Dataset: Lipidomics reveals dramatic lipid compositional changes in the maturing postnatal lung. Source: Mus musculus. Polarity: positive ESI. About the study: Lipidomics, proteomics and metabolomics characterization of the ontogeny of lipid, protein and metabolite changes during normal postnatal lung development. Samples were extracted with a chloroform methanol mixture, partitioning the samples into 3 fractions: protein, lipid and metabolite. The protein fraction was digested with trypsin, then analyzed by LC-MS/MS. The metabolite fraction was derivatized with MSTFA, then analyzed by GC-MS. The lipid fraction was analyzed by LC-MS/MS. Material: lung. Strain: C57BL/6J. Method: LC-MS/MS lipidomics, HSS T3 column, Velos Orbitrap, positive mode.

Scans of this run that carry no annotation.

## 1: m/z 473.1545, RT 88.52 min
103.075/103
116.967/186
195.035/999
237.081/393
267.117/41
361.154/127
417.216/206

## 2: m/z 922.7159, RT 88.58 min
575.497/43
577.638/190
601.533/48
623.697/55
649.655/110
837.726/999
863.736/161
864.685/63
904.815/102
905.763/208

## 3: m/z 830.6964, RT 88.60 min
184.027/999
184.947/81
689.772/230
771.568/192
812.684/164

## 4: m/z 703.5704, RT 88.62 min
183.990/999
364.305/109
365.327/98
643.518/48
685.569/273

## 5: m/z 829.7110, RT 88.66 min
184.011/999
573.413/50
688.726/72
769.624/59
770.509/215
811.692/312

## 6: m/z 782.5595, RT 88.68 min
184.031/373
509.532/62
523.530/42
599.597/194
641.685/99
722.820/77
723.520/999
724.527/180
764.708/53

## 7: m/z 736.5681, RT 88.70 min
184.072/999
185.076/252
186.076/103

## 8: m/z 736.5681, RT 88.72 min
184.007/999
185.042/298
186.111/121
498.410/45
612.852/65
718.539/152
719.444/101

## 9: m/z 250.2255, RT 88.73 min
112.988/40
138.053/999
140.051/233
153.063/383
178.065/696
179.172/352
190.066/275
191.099/45
193.082/575
194.070/50
208.086/76
232.148/113
233.098/186

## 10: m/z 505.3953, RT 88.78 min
174.115/68
225.145/101
283.215/113
373.271/84
417.388/238
429.356/102
431.462/124
445.365/147
447.184/281
462.421/73
463.448/137
487.361/999
488.451/548
489.524/79

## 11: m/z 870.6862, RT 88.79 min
184.016/999
573.487/93
575.667/59
599.519/42
608.487/51
687.664/46
810.653/87
811.636/325
812.673/44
852.735/59
853.757/254

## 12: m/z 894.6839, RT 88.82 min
146.981/768
184.072/999
689.639/328
711.621/572
835.612/141
894.684/50

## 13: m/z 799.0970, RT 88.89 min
183.950/548
411.042/56
547.543/70
605.084/59
657.611/187
675.587/71
738.916/96
739.564/999
740.561/482
741.557/71
755.437/409
756.540/228
780.715/210
781.674/371

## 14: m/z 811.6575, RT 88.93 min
184.000/999
537.457/45
552.569/42
617.963/48
628.573/78
671.537/40
726.534/57
751.523/85
752.545/754
753.542/259
754.601/44
793.664/204
794.675/68

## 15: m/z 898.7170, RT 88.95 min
183.962/169
577.543/52
599.479/488
601.506/467
603.543/52
625.595/44
839.638/49
863.899/57
881.094/97
881.769/999

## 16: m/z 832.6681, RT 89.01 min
183.959/999
184.904/63
354.950/129
649.658/63
691.706/59
772.894/42
773.593/470
774.647/50
814.782/88

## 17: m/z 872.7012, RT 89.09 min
184.017/999
573.500/61
575.489/149
599.513/137
601.557/60
855.758/254

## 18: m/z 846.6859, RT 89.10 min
184.000/999
184.982/143
548.546/41
574.469/59
575.565/65
576.497/59
829.555/51
830.682/108

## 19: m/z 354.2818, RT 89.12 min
103.024/999
175.047/625
336.291/66
337.169/346

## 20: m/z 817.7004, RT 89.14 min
184.025/999
185.099/118
759.585/52
799.697/294

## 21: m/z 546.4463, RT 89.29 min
219.959/80
313.216/103
447.309/874
458.689/92
461.164/85
473.290/95
486.265/124
488.408/197
489.105/88
505.217/69
511.314/186
519.457/62
528.419/635
529.364/999

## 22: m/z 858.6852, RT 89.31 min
184.009/999
602.576/53
799.615/187
840.821/81
841.788/49

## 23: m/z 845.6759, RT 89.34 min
183.994/999
185.077/195
186.087/41
574.660/61
660.653/42
785.736/50
786.741/55
827.773/224
828.797/126

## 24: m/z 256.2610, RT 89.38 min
128.079/181
141.062/59
178.111/63
182.115/70
192.167/60
196.214/836
197.117/86
198.192/258
199.110/63
213.258/67
214.134/101
220.229/107
238.235/999
239.176/214

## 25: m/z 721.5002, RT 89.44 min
184.047/999
185.101/147
485.399/95
497.340/132
537.522/201
597.581/507
605.399/97
623.613/89
633.338/112
647.534/111
661.679/178
663.367/125
703.575/537
704.359/184

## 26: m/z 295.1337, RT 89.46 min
107.890/739
123.079/999
136.843/681
139.128/828
153.134/816
162.033/762
203.778/895
207.099/990
210.937/788
237.138/736
291.865/906

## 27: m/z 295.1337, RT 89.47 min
137.109/89
139.105/91
179.139/135
221.202/99
222.215/95
223.230/263
235.125/222
237.136/836
238.134/189
252.227/82
253.107/98
259.189/114
277.279/999
278.248/213

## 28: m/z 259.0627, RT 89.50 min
149.037/97
156.985/254
173.993/106
185.105/89
189.121/101
199.106/367
202.171/91
203.245/121
213.229/100
215.005/125
216.126/96
217.023/721
241.199/999
242.146/316

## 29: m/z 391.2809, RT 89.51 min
71.083/136
113.064/395
148.957/980
167.061/218
261.022/296
279.086/999
331.184/50
333.194/47
373.295/162
374.185/72

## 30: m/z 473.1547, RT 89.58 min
103.075/95
116.967/175
195.035/999
237.081/341
361.154/138
417.216/191

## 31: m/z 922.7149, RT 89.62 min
577.609/151
607.524/46
649.605/62
686.601/68
837.798/999
863.646/148
864.759/67
904.793/95
905.737/222

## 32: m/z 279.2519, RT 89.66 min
98.096/114
124.111/783
138.127/360
139.122/292
150.127/380
153.138/251
164.142/999
165.137/95
179.153/136
207.184/561
222.195/602
236.211/786
262.226/211
279.255/811

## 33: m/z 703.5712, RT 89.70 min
183.983/999
364.303/104
365.231/122
643.254/46
685.610/274
686.538/83

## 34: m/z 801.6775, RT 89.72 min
183.962/999
741.528/47
743.514/98
759.681/48
783.641/298
801.687/157

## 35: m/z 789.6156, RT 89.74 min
184.012/999
185.012/130
185.959/40
648.701/62
649.611/129
730.643/45
731.483/62
747.404/180
771.642/157

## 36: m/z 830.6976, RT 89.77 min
184.002/999
185.114/67
689.637/211
770.534/53
771.509/219
812.710/209

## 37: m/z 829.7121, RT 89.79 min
183.981/999
688.724/79
769.840/51
770.588/230
771.473/62
811.727/407

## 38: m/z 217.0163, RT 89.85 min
99.043/62
155.090/160
157.054/389
157.992/999
158.999/75
173.100/104
174.019/52
175.074/198
183.104/70
185.151/73
189.157/140
199.167/647
200.054/54

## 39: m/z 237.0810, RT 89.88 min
116.967/637
117.970/265
178.122/42
195.035/497
196.038/999

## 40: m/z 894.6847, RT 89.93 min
146.981/831
184.072/999
467.249/45
689.639/370
711.621/620
835.612/168
894.682/72

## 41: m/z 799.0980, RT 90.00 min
184.007/525
411.088/87
605.228/71
617.091/69
657.661/214
658.608/164
738.945/90
739.594/999
740.591/452
741.667/86
755.510/451
756.623/238
780.625/197
781.659/404

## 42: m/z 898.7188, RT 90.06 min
184.018/249
575.620/43
577.583/46
599.479/471
601.525/500
603.601/68
625.625/53
813.658/61
839.675/54
840.699/44
863.762/60
880.802/67
881.763/999
